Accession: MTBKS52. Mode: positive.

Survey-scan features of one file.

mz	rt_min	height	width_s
655.577	15.91	2.5e1	9
730.688	15.91	2.4e1	5
490.431	15.91	1.3e1	5
553.542	15.91	6.6e1	19
603.557	15.91	5.4e1	7
680.681	15.91	4.8e1	5
561.510	15.91	4.5e1	4
698.653	15.91	4.2e1	8
499.487	15.91	2.2e1	4
226.949	15.92	7.1e1	5
619.584	15.92	6.3e1	9
651.647	15.92	5.1e1	10
140.995	15.92	4.6e1	3
649.625	15.92	4.6e1	8
506.457	15.92	4.5e1	10
710.671	15.92	2.7e1	3
493.449	15.92	1.8e1	3
733.726	15.92	1.8e1	4
663.635	15.93	5.4e1	6
537.511	15.93	5.0e1	6
666.671	15.93	4.9e1	4
661.639	15.93	4.2e1	8
700.656	15.93	3.9e1	5
243.885	15.93	2.6e1	4
468.456	15.93	2.3e1	4
453.782	15.93	1.2e1	5
676.663	15.94	7.1e1	20
504.447	15.94	2.9e1	9
497.476	15.94	2.7e1	10
306.884	15.94	2.1e1	6
469.923	15.94	1.3e1	7
607.594	15.95	6.6e1	2
555.558	15.95	5.6e1	14
611.613	15.95	5.1e1	3
656.598	15.95	5.0e1	4
677.657	15.95	4.4e1	7
492.445	15.95	3.3e1	10
770.778	15.95	2.0e1	7
313.234	15.95	1.5e1	5
442.323	15.95	1.4e1	4
560.507	15.96	6.7e1	27
692.673	15.96	5.3e1	4
383.306	15.96	4.8e1	6
547.495	15.96	4.7e1	11
513.509	15.96	2.7e1	10
223.989	15.96	2.0e1	3
729.688	15.96	1.9e1	7
458.469	15.96	1.8e1	5
306.891	15.96	1.3e1	11
496.478	15.97	6.2e1	24
647.616	15.97	5.1e1	4
570.569	15.97	4.5e1	3
675.642	15.97	4.5e1	15
535.495	15.97	3.9e1	7
384.336	15.97	3.0e1	6
495.465	15.97	2.1e1	8
471.467	15.97	1.9e1	4
170.093	15.97	1.5e1	4
563.520	15.97	6.5e1	7
551.530	15.97	6.4e1	2
652.650	15.97	5.8e1	4
542.559	15.97	4.5e1	3
441.305	15.97	4.4e1	8
615.547	15.97	3.9e1	4
113.011	15.97	2.7e1	11
490.420	15.97	2.3e1	3
129.984	15.97	2.2e1	5
485.470	15.97	1.9e1	12
454.429	15.97	1.5e1	3
162.907	15.97	1.3e1	6
171.147	15.97	1.2e1	4
704.689	15.98	3.6e1	4
500.508	15.98	3.0e1	11
685.625	15.98	2.6e1	11
669.602	15.98	2.4e1	7
464.401	15.98	2.4e1	6
719.698	15.98	1.6e1	4
326.881	15.98	1.6e1	7
149.931	15.98	1.2e1	4
600.536	15.99	5.6e1	6
615.559	15.99	4.0e1	7
573.505	15.99	3.1e1	8
623.620	16.00	6.7e1	7
643.570	16.00	3.8e1	3
627.559	16.00	2.7e1	5
699.643	16.00	2.4e1	5
105.955	16.00	1.2e1	11
666.662	16.01	5.7e1	7
663.657	16.01	4.8e1	4
702.685	16.01	4.4e1	4
468.436	16.01	2.4e1	6
493.439	16.01	1.7e1	4
250.173	16.01	1.5e1	5
605.570	16.02	6.4e1	18
494.459	16.02	4.4e1	7
541.534	16.02	3.8e1	9
544.473	16.02	3.2e1	6
182.960	16.02	2.9e1	3
486.501	16.02	2.3e1	6
702.847	16.02	1.4e1	4
